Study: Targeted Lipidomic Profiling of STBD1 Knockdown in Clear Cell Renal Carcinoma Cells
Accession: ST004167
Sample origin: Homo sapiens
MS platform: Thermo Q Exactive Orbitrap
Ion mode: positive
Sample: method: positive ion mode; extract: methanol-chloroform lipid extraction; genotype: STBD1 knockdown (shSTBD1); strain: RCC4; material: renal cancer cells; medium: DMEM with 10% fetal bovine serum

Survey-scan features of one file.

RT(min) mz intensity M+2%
5.60 266.1728 3.2e4 -
5.60 814.5596 2.7e4 -
5.60 790.5601 2.7e4 -
5.63 528.4993 2.9e5 8
5.63 822.5639 7.4e4 -
5.63 820.5471 5.9e4 -
5.63 796.5480 4.9e4 -
5.63 840.5760 4.3e4 -
5.63 414.8682 3.4e4 -
5.63 762.5644 3.2e4 -
5.63 846.5624 3.2e4 -
5.63 782.5690 2.7e4 -
5.63 587.3925 2.6e4 -
5.63 784.5474 2.4e4 -
5.66 508.4580 8.0e4 -
5.69 513.5362 4.5e5 6
5.72 387.2896 3.8e4 -
5.72 886.5584 2.8e4 -
5.74 441.2980 6.5e4 -
5.74 673.5288 4.0e4 -
5.74 447.4049 2.6e4 -
5.77 650.4765 4.9e4 -
5.77 464.4317 4.3e4 -
5.77 557.5626 4.1e4 -
5.77 469.5098 3.0e4 -
5.80 337.2738 3.0e4 -
5.80 722.5340 2.7e4 -
5.83 955.5706 2.9e5 25
5.83 939.5967 2.8e5 21
5.83 934.6413 2.3e5 19
5.83 528.4992 1.2e5 -
5.83 550.4812 2.5e4 -
5.85 586.5414 2.4e4 -
5.88 506.4549 1.1e5 -
5.88 420.4052 2.5e4 -
5.91 453.2289 2.8e5 -
5.91 676.4914 3.9e4 -
5.91 403.3785 2.8e4 -
5.96 340.3575 4.3e4 -
5.99 824.5798 2.4e4 -
6.01 629.6200 3.8e4 -
6.04 670.4682 4.6e5 12
6.04 653.4417 2.8e5 12
6.04 675.4235 2.1e5 -
6.04 740.5467 1.6e5 16
6.04 754.5623 1.4e5 13
6.04 691.3975 1.4e5 12
6.07 485.4762 5.4e5 -
6.07 519.3685 1.4e5 -
6.07 698.5027 9.1e4 -
6.07 711.4947 8.8e4 -
6.07 697.4792 8.0e4 -
6.07 712.5181 7.9e4 -
6.07 501.3579 7.7e4 -
6.07 726.5321 6.2e4 -
6.07 684.4837 5.7e4 -
6.07 385.2946 5.5e4 -
6.07 425.1975 5.2e4 -
6.07 507.4584 3.5e4 -
6.07 566.4552 3.5e4 -
6.07 422.3033 3.2e4 -
6.07 587.5129 2.4e4 -
6.13 822.4834 2.9e4 -
6.18 585.5938 9.2e4 -
6.18 517.3454 4.7e4 -
6.18 618.4659 3.5e4 -
6.24 776.5809 2.4e5 12
6.24 468.4783 7.3e4 -
6.24 792.5758 5.5e4 15
6.24 818.5913 5.2e4 -
6.24 454.4988 3.6e4 -
6.24 335.2582 2.7e4 -
6.32 852.5559 2.9e4 -
6.32 819.5950 2.7e4 -
6.35 774.5655 5.3e4 -
6.38 600.5569 7.0e4 -
6.38 622.5392 2.6e4 -
6.43 368.3887 1.1e5 -
6.46 752.5226 1.2e5 -
6.46 776.2322 6.7e4 -
6.46 900.5607 2.9e4 -
6.46 280.2351 2.5e4 -
6.46 453.1679 2.4e4 -
6.49 675.4228 7.0e5 13
6.49 691.3968 5.4e5 12
6.49 313.2735 2.3e5 -
6.49 294.9518 8.7e4 -
6.49 623.5036 8.4e4 -
6.49 817.4989 8.0e4 -
6.49 800.5801 7.2e4 -
6.49 413.2663 6.7e4 -
6.49 812.5446 6.2e4 -
6.49 362.9263 5.6e4 -
6.49 223.1691 5.3e4 -
6.49 839.4813 4.9e4 -
6.49 883.5334 4.3e4 -
6.49 420.8849 4.2e4 -
6.49 636.4959 4.0e4 -
6.49 352.8976 3.5e4 -
6.49 304.2993 3.5e4 -
6.49 298.2737 3.1e4 -
6.49 239.2247 3.0e4 -
6.49 279.0929 2.4e4 -
6.49 341.2683 2.4e4 -
6.51 684.4831 4.8e5 10
6.51 519.3681 2.8e5 -
6.51 226.9514 1.4e5 -
6.51 385.2939 8.0e4 -
6.51 285.2420 7.6e4 -
6.51 702.5069 7.3e4 -
6.51 696.4833 6.8e4 -
6.51 498.4878 6.5e4 -
6.51 350.2666 5.8e4 -
6.51 803.5992 4.6e4 -
6.51 533.3476 3.9e4 -
6.51 212.1641 2.9e4 -
6.51 279.1952 2.7e4 -
6.51 211.1689 2.7e4 -
6.51 753.6138 2.4e4 -
6.51 304.8953 2.3e4 -
6.54 385.2735 4.8e5 -
6.54 556.5300 4.6e5 11
6.54 865.4972 1.8e5 -
6.54 419.2342 5.4e4 -
6.54 395.9071 4.9e4 -
6.54 578.5122 4.7e4 -
6.54 269.2472 4.7e4 -
6.54 614.4839 4.2e4 -
6.54 610.1849 3.7e4 -
6.54 721.5015 3.3e4 -
6.54 241.1431 3.0e4 -
6.54 249.1847 2.9e4 -
6.54 218.1536 2.7e4 -
6.54 272.2578 2.6e4 -
6.54 206.1539 2.3e4 -
6.57 339.2893 7.1e5 4
6.57 1356.8020 7.0e5 31
6.57 475.2973 6.9e5 -
6.57 1378.7835 4.1e5 31
6.57 632.4802 3.6e5 -
6.57 838.5595 2.9e5 19
6.57 492.3238 2.3e5 -
6.57 843.5152 2.3e5 18
6.57 821.5331 2.2e5 -
6.57 618.4648 2.2e5 -
6.57 1400.7644 8.6e4 -
6.57 553.3420 7.9e4 -
6.57 576.4181 6.7e4 -
6.57 575.3976 6.3e4 -
6.57 562.4021 5.3e4 -
6.57 795.5162 5.2e4 -
6.57 819.2887 4.7e4 -
6.57 933.4852 4.0e4 -
6.59 758.5335 3.0e4 -
6.62 728.5217 8.3e4 -
6.62 828.5545 3.0e4 -
6.65 777.5065 4.4e4 -
6.65 582.5463 4.1e4 -
6.65 717.5544 3.6e4 -
6.68 1153.7219 5.8e5 25
6.68 1175.7036 3.2e5 24
6.68 520.5093 1.6e5 -
6.68 700.5727 1.4e5 -
6.68 1197.6857 1.4e5 26
6.68 634.4812 1.2e5 -
6.68 682.5621 1.0e5 -
6.68 1135.7110 8.2e4 25
6.68 538.5202 4.2e4 -
6.68 630.4476 3.9e4 -
6.68 414.4306 3.4e4 -
6.68 1191.6690 3.2e4 -
6.68 1265.6725 2.9e4 -
6.68 656.4634 2.6e4 -
6.71 608.4655 1.4e5 7
6.71 862.6265 4.2e4 -
6.71 538.5931 3.5e4 -
6.73 311.2580 8.9e4 -
6.73 750.5645 3.7e4 -
6.79 803.5228 1.5e5 13
6.79 449.3605 1.2e5 -
6.79 785.5122 6.5e4 -
6.79 1022.6634 4.2e4 -
6.79 1044.6446 2.6e4 -
6.81 442.3543 1.0e5 -
6.81 600.5569 8.0e4 -
6.81 427.3786 7.6e4 -
6.81 429.3731 5.7e4 -
6.81 878.5708 2.8e4 -
6.81 747.5172 2.7e4 -
6.81 622.5390 2.7e4 -
6.81 769.4994 2.5e4 -
6.84 697.5260 2.5e5 10
6.84 623.5039 6.4e4 -
6.84 765.5137 5.1e4 -
6.84 614.5030 4.8e4 -
6.84 736.4917 3.4e4 -
6.84 900.5601 3.2e4 -
6.84 883.5336 2.6e4 -
6.87 566.4186 1.1e5 -
6.87 1112.5958 6.2e4 35
6.87 834.5943 6.0e4 -
6.87 801.5991 4.4e4 -
6.87 856.5764 4.3e4 -
6.89 541.5672 2.4e5 -
6.89 387.2894 6.9e4 -
6.89 776.5798 4.8e4 -
6.89 431.3523 4.6e4 -
6.92 778.5388 1.9e5 -
6.92 804.6104 4.8e4 -
6.92 469.3292 4.7e4 -
6.92 931.5320 4.7e4 -
6.92 823.5463 3.0e4 -
6.92 366.3731 3.0e4 -
6.92 800.5186 2.7e4 -
6.92 953.5135 2.7e4 -
6.95 578.5123 3.6e5 -
6.95 649.5196 1.2e5 -
6.95 926.5756 5.4e4 -
6.95 909.5491 4.8e4 -
6.95 304.2999 4.4e4 -
6.97 1358.8188 1.2e5 27
6.97 1380.7992 7.5e4 -
6.97 314.2687 5.9e4 -
7.00 368.3522 1.1e5 -
7.00 549.4882 1.0e5 -
7.00 750.5652 9.8e4 -
7.00 640.5154 7.5e4 -
7.00 831.4992 4.1e4 -
7.00 809.5175 3.3e4 -
7.00 449.1150 2.7e4 -
7.00 836.4640 2.7e4 -
7.00 795.5154 2.7e4 -
7.00 497.5408 2.5e4 -
7.00 253.1798 2.5e4 -
7.03 700.4889 5.7e5 10
7.03 429.0890 1.6e5 23
7.03 768.4764 1.2e5 -
7.03 716.4631 5.6e4 -
7.03 739.5144 4.2e4 -
7.03 808.5138 3.6e4 -
7.03 758.4473 3.5e4 -
7.03 785.4658 2.7e4 -
7.03 810.5999 2.6e4 -
7.05 504.4388 7.4e5 -
7.05 723.5414 7.2e5 12
7.05 505.4432 4.1e5 -
7.05 482.4569 1.6e5 -
7.05 1155.7373 1.1e5 -
7.05 791.5279 1.0e5 -
7.05 860.6095 1.0e5 -
7.05 567.5827 8.3e4 -
7.05 882.5912 7.1e4 -
7.05 826.5372 5.6e4 -
7.05 766.5378 5.4e4 -
7.05 1199.7016 3.1e4 -
7.05 826.5944 3.0e4 -
7.05 459.2491 2.9e4 -
7.05 473.2649 2.7e4 -
7.05 716.5225 2.6e4 -
7.05 864.6400 2.4e4 -
7.08 464.4465 4.4e5 11
7.08 804.5541 2.5e5 -
7.08 854.5693 1.1e5 -
7.08 540.5356 7.6e4 -
7.08 337.2735 7.4e4 -
7.08 1177.7192 7.3e4 -
7.08 536.5769 3.0e4 -
7.08 675.4236 2.4e4 -
7.10 599.5038 2.8e5 -
7.10 876.5592 8.8e4 -
7.10 859.5337 7.8e4 -
7.13 881.5158 1.2e5 -
7.13 903.4976 7.0e4 -
7.13 858.5191 3.4e4 -
7.13 684.4838 3.3e4 -
7.13 582.5461 2.9e4 -
7.16 575.5036 2.3e5 -
7.16 801.5985 9.7e4 35
7.16 835.5325 9.5e4 -
7.16 834.5285 6.6e4 -
7.16 880.5852 5.3e4 -
7.19 726.5043 4.9e5 -
7.19 495.5251 1.1e5 -
7.19 792.5550 9.9e4 -
7.19 657.6509 7.9e4 -
7.19 700.5182 5.7e4 -
7.19 742.5382 5.0e4 -
7.19 363.2892 4.7e4 -
7.19 879.4974 4.1e4 -
7.19 440.2166 3.9e4 -
7.19 215.1275 3.5e4 -
7.19 773.5330 3.2e4 -
7.21 907.5308 6.0e5 15
7.21 902.5754 5.4e5 15
7.21 885.5491 5.2e5 15
7.21 929.5127 3.3e5 15
7.21 874.5570 1.8e5 -
7.21 997.4993 1.2e5 -
7.21 438.5039 1.1e5 -
7.21 857.5149 7.2e4 -
7.21 923.4968 6.7e4 -
7.21 665.5120 6.3e4 -
7.21 776.5201 6.2e4 -
7.21 1065.4872 5.3e4 -
7.21 991.4826 4.3e4 -
7.21 438.1974 3.5e4 -
7.21 237.2210 3.4e4 -
7.21 488.3956 3.3e4 -
7.21 658.5103 3.2e4 -
7.21 439.3823 3.1e4 -
7.24 754.5371 3.8e5 -
7.24 511.5040 1.4e5 -
7.24 530.4552 1.1e5 -
7.24 738.5648 9.3e4 -
7.24 794.4927 9.2e4 -
7.24 253.2160 6.4e4 -
7.24 742.4783 5.9e4 -
7.24 298.2457 5.8e4 -
7.24 734.4967 5.4e4 -
7.24 283.2627 5.1e4 -
7.24 556.5115 4.9e4 -
7.24 987.4692 4.7e4 -
7.24 490.4619 4.5e4 -
7.24 299.2216 3.6e4 -
7.24 659.5127 3.4e4 -
7.24 353.3050 3.4e4 -
7.24 784.4619 3.0e4 -
7.24 218.9195 3.0e4 -
7.24 711.4978 2.9e4 -
7.24 272.9695 2.9e4 -
7.24 297.2057 2.8e4 -
7.24 206.1175 2.7e4 -
7.24 276.1955 2.6e4 -
7.24 523.4721 2.6e4 -
7.24 310.3100 2.4e4 -
7.24 356.2786 2.4e4 -
7.24 262.2373 2.4e4 -
7.26 681.4723 2.1e5 -
7.26 651.5348 1.6e5 -
7.26 768.5792 1.5e5 -
7.26 547.3998 1.2e5 -
7.26 928.5922 9.1e4 -
7.26 739.5263 7.7e4 -
7.26 726.5321 7.2e4 -
7.26 911.5652 6.4e4 -
7.26 796.5628 5.6e4 -
7.26 852.5559 5.6e4 -
7.26 740.5473 4.6e4 -
7.26 328.2563 3.2e4 -
7.26 811.4813 2.5e4 -
7.26 227.2003 2.5e4 -
7.26 395.9069 2.4e4 -
7.29 698.4990 4.5e5 -
7.29 677.5593 4.5e5 10
7.29 672.5411 2.9e5 -
7.29 654.5301 1.8e5 -
7.29 703.4543 1.5e5 -
7.29 782.5935 1.3e5 -
7.29 719.4287 7.1e4 -
7.29 933.5453 6.5e4 -
7.29 325.2735 5.4e4 -
7.29 528.4986 4.7e4 -
7.29 955.5283 4.5e4 -
7.29 767.5326 2.6e4 -
7.29 346.8805 2.4e4 -
7.32 699.5410 1.2e5 -
7.32 762.5076 7.1e4 -
7.32 743.4818 3.5e4 -
7.34 858.4828 3.6e5 30
7.34 707.3827 8.4e4 -
7.34 573.3096 6.8e4 -
7.34 914.5448 5.2e4 -
7.34 886.5086 4.4e4 -
7.34 885.4936 4.3e4 -
7.34 841.4560 2.6e4 -
7.37 928.5588 1.3e5 34
7.37 942.5767 1.0e5 41
7.37 613.6246 8.2e4 -
7.37 899.5096 7.3e4 -
7.37 863.4381 5.7e4 -
7.37 861.5490 5.4e4 -
7.40 883.5311 5.6e4 -
7.40 804.6096 2.5e4 -
7.43 538.5199 1.1e5 -
7.43 662.4759 4.0e4 -
7.43 945.6596 2.5e4 -
7.43 764.5818 2.4e4 -
7.45 738.6470 3.4e4 -
7.48 720.5387 6.2e5 10
7.48 698.5569 1.8e5 -
7.48 703.5748 1.1e5 -
7.48 680.5462 1.0e5 -
7.48 760.5140 5.9e4 -
7.48 769.5010 3.2e4 -
7.48 870.5908 3.1e4 -
7.48 518.4940 3.0e4 -
7.51 625.5196 3.5e5 -
7.51 711.5414 2.6e5 13
7.51 885.5493 1.2e5 -
7.51 496.5091 1.2e5 -
